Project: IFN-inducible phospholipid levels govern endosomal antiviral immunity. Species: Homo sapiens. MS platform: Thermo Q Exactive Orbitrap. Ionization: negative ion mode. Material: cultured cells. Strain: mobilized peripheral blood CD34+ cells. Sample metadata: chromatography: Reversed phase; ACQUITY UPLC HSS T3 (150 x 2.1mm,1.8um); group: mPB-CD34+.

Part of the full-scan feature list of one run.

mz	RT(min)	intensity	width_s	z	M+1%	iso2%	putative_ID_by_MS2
763.579	12.39	3.5e4	237	-	-	-
683.426	12.51	7.7e4	244	-	-	-
806.630	12.51	6.2e4	230	-	-	-
653.503	12.51	3.6e4	8	1	40	-
641.379	12.53	5.8e4	169	-	-	-
822.617	12.55	1.0e5	238	1	66	-
697.442	12.55	4.5e4	248	-	-	-
464.128	12.55	3.7e4	294	1	32	-
713.645	12.58	4.6e4	14	1	42	-
696.654	12.58	3.9e4	14	1	40	-
827.567	12.67	5.0e4	20	-	-	-
840.579	12.67	4.0e4	22	-	-	-
738.511	12.69	8.0e4	11	1	55	13
790.541	12.69	3.6e4	14	1	56	-
764.527	12.72	2.7e5	11	1	48	14	C43H75NO8P-
852.579	12.72	1.3e5	20	1	55	-	PC 38:5, C46H82NO8P [M+HCOO]-
866.596	12.72	6.6e4	24	1	52	19
453.397	12.74	1.1e5	6	1	26	-
826.564	12.74	8.5e4	21	-	-	-
209.067	12.76	5.8e4	330	-	-	-
805.626	12.85	9.6e4	241	-	-	-
255.074	12.88	6.7e4	286	-	-	-
353.344	12.90	8.6e4	8	1	31	-
682.594	12.90	4.6e4	11	-	-	-
764.558	12.90	3.8e4	15	1	43	-
709.613	12.92	2.8e5	11	1	48	13
692.623	12.92	2.1e5	11	1	52	15
747.569	12.92	1.9e5	21	1	44	13
706.639	12.92	1.0e5	11	1	46	13
761.585	12.92	7.6e4	22	1	44	-
172.830	12.95	8.1e4	156	-	-	-
856.692	13.02	2.0e5	13	1	55	-	C49H94NO10-
870.708	13.02	1.4e5	11	1	61	-
873.680	13.02	1.0e5	13	1	60	16
195.855	13.02	6.0e4	198	-	-	-
846.662	13.02	3.9e4	13	1	64	-
714.511	13.02	3.9e4	18	1	40	-
197.852	13.04	8.2e4	197	-	-	-
776.548	13.04	6.6e4	29	1	43	-
802.564	13.06	1.0e5	31	-	-	-	PC 34:2, C42H80NO8P [M+HCOO]-
740.527	13.06	7.2e4	17	1	46	-	C41H76NO8P [M-H]-
667.518	13.06	5.2e4	8	1	56	-
401.132	13.06	4.5e4	324	-	-	-
467.412	13.09	4.5e4	7	-	-	-
168.836	13.11	9.0e4	216	-	-	-
829.582	13.11	4.5e4	35	-	-	-
803.568	13.13	5.6e4	28	-	-	-
816.580	13.16	4.3e4	35	1	52	-
842.596	13.20	3.9e4	29	1	47	-
170.833	13.23	1.5e5	201	-	-	-
683.597	13.23	9.8e4	11	1	48	13
666.607	13.23	8.7e4	11	1	45	-
828.580	13.23	7.9e4	31	-	-	-
680.623	13.23	3.8e4	13	1	54	-
722.516	13.27	1.2e5	15	1	51	14	C41H74NO7P [M-H]-
748.532	13.27	7.4e4	18	1	42	-	C43H76NO7P [M-H]-
792.559	13.41	5.0e4	33	-	-	-
692.623	13.48	4.2e4	20	-	-	-
880.612	13.48	4.1e4	53	-	-	-
582.513	13.48	3.9e4	6	-	-	-
599.503	13.48	3.9e4	6	-	-	-
367.360	13.51	3.6e5	7	1	28	-
709.613	13.51	5.2e4	20	1	56	-
766.543	13.71	3.6e5	17	1	47	13
756.595	13.76	4.5e4	47	1	53	-
854.595	13.81	4.7e4	47	1	51	-	PC 38:4, C46H84NO8P [M+HCOO]-
481.428	13.88	6.9e4	8	1	37	-
381.375	13.95	1.1e5	8	1	24	-
742.543	14.04	1.5e5	24	1	45	-
716.527	14.04	7.9e4	21	1	47	15
695.550	14.04	5.1e4	7	1	51	-
804.580	14.09	1.4e5	35	1	48	17
830.596	14.13	1.0e5	35	1	55	-	PC 36:2, C44H84NO8P [M+HCOO]-
381.375	14.16	7.6e4	8	-	-	-
581.529	14.18	4.6e4	7	1	55	-
598.519	14.20	5.5e4	7	-	-	-
844.611	14.20	5.3e4	32	-	-	-
818.596	14.22	7.0e4	31	1	55	21
778.564	14.25	3.6e4	31	-	-	-
780.569	14.32	4.4e4	247	-	-	-
269.089	14.34	6.6e4	313	-	-	-
750.548	14.36	1.2e5	17	1	43	13
168.989	14.43	5.3e4	334	-	-	-
794.576	14.50	3.7e4	18	1	31	-
215.010	14.53	4.1e4	280	-	-	-
920.717	14.53	4.0e4	222	-	-	-
395.391	14.73	1.1e5	7	1	25	-
168.002	14.86	8.3e4	170	-	-	-
379.158	15.11	9.8e4	280	-	-	-
393.173	15.13	1.3e5	281	1	21	-
407.189	15.13	1.1e5	281	1	24	-
744.559	15.13	1.0e5	17	1	47	11
860.699	15.13	4.5e4	34	-	-	-
421.205	15.15	3.7e4	185	-	-	-
859.695	15.20	8.0e4	35	-	-	-	SM 42:1;O2, C47H95N2O6P [M+HCOO]-
919.714	15.22	5.3e4	230	-	-	-
873.711	15.22	5.0e4	40	-	-	-
877.667	15.22	3.9e4	220	-	-	-
243.954	15.27	7.4e4	8	-	-	-
184.938	15.27	4.6e4	7	-	-	-
159.975	15.29	3.0e5	8	-	-	-
156.981	15.29	1.3e5	7	-	-	-
609.561	15.29	5.1e4	6	-	-	-
158.975	15.32	2.7e6	8	1	3	3
202.988	15.32	9.1e5	6	-	-	-
234.977	15.32	8.9e5	6	-	-	-
217.004	15.32	8.8e5	6	-	-	-
235.975	15.32	6.0e5	6	-	-	-
177.968	15.32	3.5e5	6	-	-	-
236.972	15.32	3.5e5	6	-	-	-
204.941	15.32	3.3e5	7	-	-	-
188.972	15.32	3.2e5	4	-	-	-
221.959	15.32	3.0e5	4	-	-	-
174.955	15.32	3.0e5	6	-	-	-
220.961	15.32	2.8e5	6	-	-	-
202.940	15.32	2.2e5	6	-	-	-
201.941	15.32	2.1e5	7	-	-	-
198.942	15.32	1.9e5	7	-	-	-
157.012	15.32	1.9e5	6	-	-	-
341.111	15.32	1.7e5	7	-	-	-
206.943	15.32	1.4e5	6	-	-	-
203.941	15.32	1.3e5	7	-	-	-
291.009	15.32	1.3e5	7	-	-	-
200.940	15.32	1.2e5	7	-	-	-
171.027	15.32	1.2e5	6	-	-	-
209.005	15.32	1.1e5	8	-	-	-
222.956	15.32	9.9e4	4	-	-	-
242.967	15.32	8.7e4	4	-	-	-
161.885	15.32	7.7e4	7	-	-	-
373.012	15.32	6.1e4	7	-	-	-
810.532	15.32	5.3e4	11	1	37	-
159.885	15.32	5.2e4	7	-	-	-
155.887	15.32	5.1e4	6	-	-	-
176.970	15.32	4.7e4	4	-	-	-
190.888	15.32	4.5e4	6	-	-	-
200.859	15.32	4.5e4	15	-	-	-
174.041	15.34	2.5e5	4	-	-	-
176.950	15.34	1.0e5	7	-	-	-
241.145	15.34	7.4e4	7	-	-	-
282.950	15.34	6.4e4	4	-	-	-
170.046	15.34	4.0e4	6	-	-	-
788.549	15.36	3.6e5	8	1	45	13
178.945	15.36	1.5e5	6	-	-	-
352.858	15.36	1.4e5	4	1	25	96
158.939	15.36	1.4e5	6	-	-	-
786.533	15.36	1.1e5	7	1	43	-
760.517	15.36	6.2e4	7	1	39	-
165.019	15.36	5.9e4	7	-	-	-
256.867	15.36	4.8e4	10	-	-	-
836.549	15.36	4.7e4	6	1	46	-
189.041	15.36	4.2e4	4	-	-	-
812.549	15.36	4.1e4	6	-	-	-
254.866	15.36	4.1e4	7	-	-	-
432.808	15.36	3.6e4	4	-	-	-
196.902	15.38	3.0e5	8	-	-	-
176.895	15.38	7.8e4	10	-	-	-
154.947	15.38	3.7e4	13	-	-	-
240.871	15.41	1.5e6	11	-	-	-
194.906	15.41	1.2e6	12	-	-	-
238.871	15.41	1.0e6	11	-	-	-
234.873	15.41	9.0e5	11	-	-	-
236.871	15.41	5.9e5	11	-	-	-
239.872	15.41	5.7e5	11	-	-	-
272.862	15.41	4.8e5	12	-	-	-
195.906	15.41	1.8e5	12	1	7	24
350.840	15.41	1.4e5	8	-	-	-
272.884	15.41	1.3e5	10	-	-	-
348.839	15.41	1.0e5	8	-	-	-
318.850	15.41	9.5e4	8	-	-	-
347.840	15.41	9.3e4	8	-	-	-
344.841	15.41	7.3e4	8	-	-	-
315.850	15.41	6.7e4	8	-	-	-
241.871	15.41	6.6e4	11	-	-	-
316.849	15.41	6.6e4	8	-	-	-
312.851	15.41	6.0e4	8	1	10	73
192.911	15.41	6.0e4	12	-	-	-
349.840	15.41	5.4e4	8	-	-	-
346.838	15.41	5.0e4	10	-	-	-
244.870	15.41	4.5e4	12	-	-	-
352.842	15.41	4.5e4	8	-	-	-
235.873	15.41	4.4e4	12	-	-	-
317.850	15.41	3.8e4	8	-	-	-
237.872	15.43	9.6e5	11	-	-	-
242.873	15.43	5.8e5	11	-	-	-
270.861	15.43	3.4e5	11	-	-	-
269.862	15.43	3.3e5	12	-	-	-
266.863	15.43	2.8e5	12	-	-	-
274.864	15.43	1.9e5	12	-	-	-
271.863	15.43	1.9e5	12	-	-	-
268.861	15.43	1.8e5	12	-	-	-
174.861	15.43	1.4e5	15	-	-	-
242.868	15.43	1.0e5	12	-	-	-
176.859	15.43	1.0e5	17	-	-	-
212.850	15.43	9.7e4	17	-	-	-
179.860	15.43	7.5e4	18	-	-	-
209.850	15.43	6.9e4	17	-	-	-
208.849	15.43	4.9e4	18	-	-	-
180.856	15.43	4.1e4	18	-	-	-
211.851	15.43	3.9e4	17	-	-	-
262.820	15.43	3.7e4	10	-	-	-
179.857	15.43	3.7e4	18	-	-	-
162.893	15.45	5.0e5	15	-	-	-
160.892	15.45	3.3e5	20	-	-	-
159.893	15.45	3.2e5	15	-	-	-
156.894	15.45	2.9e5	15	-	-	-
180.859	15.45	2.2e5	17	-	-	-
164.895	15.45	1.9e5	20	-	-	-
161.894	15.45	1.9e5	20	-	-	-
158.893	15.45	1.8e5	11	-	-	-
177.860	15.45	1.5e5	17	-	-	-
204.904	15.45	1.4e5	13	-	-	-
178.859	15.45	1.4e5	16	-	-	-
182.861	15.45	9.1e4	16	-	-	-
201.905	15.45	9.0e4	12	-	-	-
198.905	15.45	8.0e4	12	-	-	-
182.857	15.45	7.1e4	18	-	-	-
210.849	15.45	6.4e4	18	-	-	-
203.905	15.45	5.6e4	13	-	-	-
206.851	15.45	5.6e4	17	-	-	-
214.852	15.45	4.3e4	15	-	-	-
202.903	15.48	1.0e5	12	-	-	-
206.906	15.48	5.9e4	11	-	-	-
200.904	15.48	5.8e4	12	-	-	-
190.888	15.50	5.6e4	13	-	-	-
178.973	15.50	4.8e4	27	-	-	-
161.885	15.50	4.2e4	14	-	-	-
187.889	15.50	3.5e4	12	-	-	-
338.990	15.52	1.3e5	12	1	8	-	C6H13O12P2-
282.959	15.52	5.9e4	53	-	-	-
264.953	15.52	5.8e4	11	-	-	-	C3H7O10P2-
222.879	15.52	4.1e4	12	-	-	-
